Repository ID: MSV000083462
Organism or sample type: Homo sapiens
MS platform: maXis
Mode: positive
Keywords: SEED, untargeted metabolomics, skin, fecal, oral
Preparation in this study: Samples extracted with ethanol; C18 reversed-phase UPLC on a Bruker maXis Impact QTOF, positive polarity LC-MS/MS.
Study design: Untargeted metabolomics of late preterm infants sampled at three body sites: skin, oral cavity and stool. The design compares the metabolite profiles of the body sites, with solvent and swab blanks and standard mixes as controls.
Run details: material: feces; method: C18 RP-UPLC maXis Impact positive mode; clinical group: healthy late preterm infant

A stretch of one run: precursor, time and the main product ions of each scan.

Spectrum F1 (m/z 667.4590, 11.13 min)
667.456 100
447.296 12
621.421 10
563.377 8
389.254 7
438.289 7
505.333 7
380.245 6
409.268 5
203.090 5
467.310 5
525.346 5
496.339 5
233.177 4
232.115 4
351.227 4
175.134 4
313.201 4

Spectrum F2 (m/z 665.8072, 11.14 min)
117.092 100
438.294 92
447.292 81
409.267 72
563.380 71
621.421 70
505.340 69
380.243 66
467.311 65
389.251 57
233.170 51
186.124 49
331.207 47
663.465 43
203.093 38
448.301 36
467.823 36
525.347 35

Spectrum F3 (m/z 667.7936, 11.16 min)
667.793 100
447.295 11
505.336 8
621.418 7
117.092 6
409.267 6
563.376 6
467.309 5
438.290 5
389.253 4
380.249 4
313.199 4
496.332 3
525.351 3
233.177 3
506.342 3
371.242 3
438.789 3

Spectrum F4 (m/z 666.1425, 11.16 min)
447.296 100
389.250 95
505.334 89
563.379 85
438.293 79
621.420 78
467.312 68
409.268 67
203.095 65
117.091 61
467.816 54
525.356 52
438.792 50
233.178 45
496.331 44
175.133 43
232.114 43
157.106 41

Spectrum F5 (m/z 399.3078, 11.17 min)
399.310 100
115.965 12
116.972 8
133.975 7
397.297 5
163.077 4
105.035 4
373.968 3

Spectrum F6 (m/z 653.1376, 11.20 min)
337.106 100
338.111 16
117.092 14
175.133 13
108.087 11
137.108 9
621.418 8
87.046 6
166.130 6
389.252 6
157.123 5
99.082 5
563.373 4
339.117 4
447.284 4
233.178 4
505.335 3
505.277 3

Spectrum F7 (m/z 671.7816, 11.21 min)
668.127 100
668.463 65
668.799 47
667.791 17
669.126 11
209.032 11
365.147 11
174.070 10
505.333 9
249.062 8
307.103 8
232.113 8
621.416 8
203.094 7
447.295 7
597.318 7
655.354 7
481.233 6

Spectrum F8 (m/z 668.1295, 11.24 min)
668.127 100
447.293 15
438.288 11
505.335 11
409.270 11
389.251 10
467.313 10
621.423 10
563.382 8
380.248 8
496.332 7
117.093 6
331.208 6
175.135 6
351.225 5
467.813 5
496.834 5
313.198 5

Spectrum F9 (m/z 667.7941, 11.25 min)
667.793 100
447.292 9
505.337 7
563.376 6
438.291 6
467.308 5
380.247 5
621.422 5
117.092 5
409.270 5
389.252 4
496.331 4
175.133 4
467.810 3
525.351 3
506.339 3
351.226 3
438.793 3

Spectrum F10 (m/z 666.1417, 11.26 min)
447.294 100
389.253 87
505.336 84
621.418 73
117.091 64
563.375 62
438.287 57
467.311 55
175.135 46
409.271 42
233.174 38
496.333 38
313.202 37
409.769 36
186.125 34
467.815 34
438.790 33
157.105 32

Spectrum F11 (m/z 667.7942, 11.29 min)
667.793 100
447.296 8
621.421 6
505.338 6
409.268 6
467.311 6
438.289 6
563.379 6
389.252 6
380.248 4
175.134 4
496.836 3
117.090 3
233.177 3
525.354 3
351.227 3
496.331 3
438.791 3

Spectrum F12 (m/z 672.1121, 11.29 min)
668.462 100
668.796 76
669.133 35
174.071 29
232.116 25
668.133 24
563.375 22
307.104 20
621.422 19
447.298 17
249.065 17
389.252 17
203.092 15
655.357 15
505.331 15
233.109 14
365.145 12
481.220 11

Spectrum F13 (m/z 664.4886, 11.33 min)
447.290 100
438.289 93
563.381 87
621.418 85
117.091 83
389.253 81
467.313 81
409.271 73
505.335 73
496.331 65
380.247 56
525.345 50
448.297 45
313.203 44
175.133 43
409.774 43
495.269 42
157.101 40

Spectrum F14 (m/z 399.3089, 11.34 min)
399.308 100
115.965 11
352.679 10
353.178 6
133.976 6
117.961 6
105.034 4
397.307 4
264.105 3
353.677 3
337.984 3
116.969 3

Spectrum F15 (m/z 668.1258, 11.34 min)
668.128 100
447.291 15
389.255 12
505.332 11
380.245 11
409.266 10
621.419 10
467.311 10
117.092 10
438.288 9
563.377 8
313.201 7
496.330 7
175.134 6
525.361 6
186.125 5
371.241 5
351.225 5

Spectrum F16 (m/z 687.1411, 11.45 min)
687.140 100
447.294 10
505.338 10
467.311 8
679.460 8
438.290 8
389.252 8
621.425 7
496.329 6
409.273 6
563.376 6
467.817 5
371.242 5
157.123 5
380.247 4
175.134 4
554.368 4
313.199 4

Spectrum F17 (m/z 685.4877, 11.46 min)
447.294 100
679.459 74
621.416 74
438.290 68
389.250 66
175.134 63
496.333 61
563.377 60
505.340 56
117.092 55
409.261 44
467.314 43
331.210 39
409.763 37
380.250 37
467.809 33
157.122 31
496.837 29

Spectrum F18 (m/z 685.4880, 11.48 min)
505.335 100
447.294 99
389.251 98
679.459 91
467.307 82
438.287 80
117.091 76
621.417 75
496.331 67
380.247 64
563.379 63
186.124 60
409.266 58
175.134 49
680.466 44
525.349 44
313.199 40
409.769 38

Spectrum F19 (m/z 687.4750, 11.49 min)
687.473 100
438.290 13
505.335 13
467.310 13
409.267 12
496.331 12
447.295 11
679.461 11
621.423 11
563.378 10
389.252 8
525.349 7
467.813 7
117.092 7
380.246 6
313.202 6
174.074 6
438.794 5

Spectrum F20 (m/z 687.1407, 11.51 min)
687.140 100
447.293 10
679.466 9
438.290 9
409.267 8
467.311 7
563.379 7
389.252 7
621.415 6
505.337 6
496.333 5
380.248 4
525.351 4
117.092 4
409.772 4
186.125 4
175.133 4
496.835 4

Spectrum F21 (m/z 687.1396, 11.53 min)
687.140 100
447.295 10
679.460 8
389.251 7
438.290 7
621.422 7
563.376 6
505.335 6
467.311 6
525.356 5
409.272 5
117.091 5
380.247 5
496.333 4
554.373 4
467.812 4
175.133 4
351.231 3

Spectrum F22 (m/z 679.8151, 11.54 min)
365.136 100
337.105 38
366.139 21
117.092 18
447.293 17
505.336 17
438.293 16
467.313 15
338.110 15
409.270 14
175.132 13
496.336 13
389.252 11
380.247 10
621.412 9
563.378 9
496.832 8
380.748 7

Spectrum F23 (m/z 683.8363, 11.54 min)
679.465 100
505.337 95
467.311 92
621.424 89
409.269 77
563.380 73
525.352 72
438.289 70
389.252 69
447.293 68
175.133 64
496.336 62
117.092 48
438.791 46
467.814 42
366.144 42
409.764 41
496.832 41

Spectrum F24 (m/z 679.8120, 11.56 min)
365.136 100
337.105 65
409.269 23
117.092 21
447.290 20
366.140 17
467.309 15
338.110 14
380.249 14
496.335 14
505.338 14
525.356 13
438.290 12
563.377 12
175.132 12
621.419 12
313.198 11
233.176 10

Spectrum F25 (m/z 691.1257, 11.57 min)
687.475 100
687.808 81
688.148 40
687.138 12
688.482 10
174.073 10
232.113 7
621.418 7
249.063 7
423.191 6
251.060 6
679.465 5
307.103 5
203.094 5
563.379 5
305.090 4
686.808 4
365.147 4

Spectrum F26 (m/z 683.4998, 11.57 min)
447.292 100
438.288 89
679.462 81
563.377 79
505.333 79
389.250 77
496.332 76
438.793 73
409.270 73
621.421 70
467.314 67
117.092 63
366.141 61
175.133 60
448.297 55
380.249 53
313.198 46
186.124 45

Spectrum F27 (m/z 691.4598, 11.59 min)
687.810 100
688.144 64
688.473 40
203.094 18
174.073 16
621.425 15
655.363 12
679.466 12
249.061 12
209.033 12
597.308 11
563.379 11
687.468 10
261.133 10
307.093 9
175.069 8
599.311 8
207.019 8

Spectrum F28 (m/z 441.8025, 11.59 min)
389.168 100
315.095 95
179.069 65
333.111 54
133.972 41

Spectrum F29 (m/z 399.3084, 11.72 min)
399.310 100
115.965 11
116.973 6
117.962 5
135.121 4
133.975 3
247.932 3
271.937 3
395.968 3

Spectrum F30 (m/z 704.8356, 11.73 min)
365.137 100
366.136 15
447.293 13
409.267 10
467.313 10
505.335 10
438.289 10
175.133 8
389.253 8
621.426 8
157.121 7
563.370 7
679.464 6
496.832 6
380.256 6
680.463 6
525.352 6
115.077 6

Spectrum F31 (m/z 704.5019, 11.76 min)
365.137 100
496.331 19
505.335 17
679.469 15
447.291 14
467.309 14
438.293 13
366.140 13
621.417 13
409.270 12
175.133 12
563.376 11
525.354 11
380.249 10
186.123 10
389.251 10
117.092 9
157.104 9

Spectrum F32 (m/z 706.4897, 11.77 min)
706.486 100
365.136 41
679.460 7
563.377 6
438.788 5
447.294 5
505.335 5
496.332 5
409.268 5
467.311 5
366.140 5
389.251 5
175.134 4
496.832 4
621.415 4
525.351 4
409.771 4
380.245 3

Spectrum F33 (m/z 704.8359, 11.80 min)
365.139 100
409.265 25
438.290 24
389.251 22
467.309 21
496.332 21
563.380 20
380.249 20
679.463 18
447.292 18
505.337 17
621.422 16
186.124 14
117.093 14
496.829 13
467.811 12
554.375 12
157.106 12

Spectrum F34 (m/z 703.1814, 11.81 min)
365.137 100
409.268 59
117.093 56
447.294 52
438.289 50
467.311 48
679.465 45
505.332 38
496.332 37
563.380 36
621.419 33
380.246 32
233.176 27
351.226 26
186.126 26
438.791 26
496.833 25
389.251 25

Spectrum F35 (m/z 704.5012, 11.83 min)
365.137 100
447.296 41
467.313 37
679.461 37
438.289 35
496.334 33
505.335 31
380.248 27
117.092 26
621.416 26
525.353 25
467.813 24
389.251 24
563.375 23
409.266 22
438.790 20
175.134 19
409.771 15

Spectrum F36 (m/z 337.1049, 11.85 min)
337.105 100
335.181 6

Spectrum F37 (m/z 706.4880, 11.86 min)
706.487 100
365.136 16
621.417 6
438.288 6
467.310 5
447.292 5
389.252 5
505.335 5
679.463 5
496.332 4
366.138 4
380.248 4
117.091 3
563.378 3
409.269 3
186.126 3
409.769 2
351.227 2

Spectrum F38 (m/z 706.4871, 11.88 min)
706.487 100
365.137 19
467.310 6
438.289 6
505.335 6
621.421 5
679.467 5
409.267 5
380.249 5
447.294 5
389.249 4
496.330 4
117.092 4
186.123 4
525.355 4
563.381 3
175.132 3
366.139 3

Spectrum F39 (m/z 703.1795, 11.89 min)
365.136 100
438.289 71
447.294 71
467.309 63
679.461 54
117.091 53
505.335 50
496.331 45
621.415 45
525.349 40
409.266 39
563.377 39
186.125 39
380.244 36
389.253 36
554.369 33
175.132 30
467.812 28

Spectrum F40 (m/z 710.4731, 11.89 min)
706.822 100
707.156 67
365.136 44
707.492 31
706.488 16
366.139 11
707.823 10
708.156 3
447.284 3
706.679 2
621.423 2
249.061 2
423.181 2
708.497 2
679.453 2
367.133 2

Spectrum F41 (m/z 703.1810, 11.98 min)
365.137 100
467.313 41
438.291 38
447.292 35
496.331 35
621.416 34
505.337 32
679.456 32
467.812 29
389.252 27
117.091 27
175.134 26
525.355 26
563.376 24
438.785 22
409.269 21
215.147 20
380.248 19

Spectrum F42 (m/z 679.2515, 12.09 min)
365.135 100
337.104 48
366.140 20
338.110 9
367.139 4

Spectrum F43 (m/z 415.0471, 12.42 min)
149.060 100
105.034 38
283.025 31
239.001 15
212.984 13
150.984 12
195.010 10
150.063 9
168.996 8
265.015 6
106.039 5
284.030 4
257.012 4
240.005 4
230.993 4
210.989 4
176.999 3
95.049 3

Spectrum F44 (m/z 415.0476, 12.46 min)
149.060 100
283.026 34
105.035 31
238.999 20
212.984 12
150.063 11
150.984 11
195.010 8
168.994 6
106.038 5
194.975 5
284.031 4
230.993 4
265.016 4
176.998 3
257.009 3
371.041 2
213.985 2

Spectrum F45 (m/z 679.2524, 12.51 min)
365.136 100
337.104 54
366.139 22
338.107 9
367.140 4
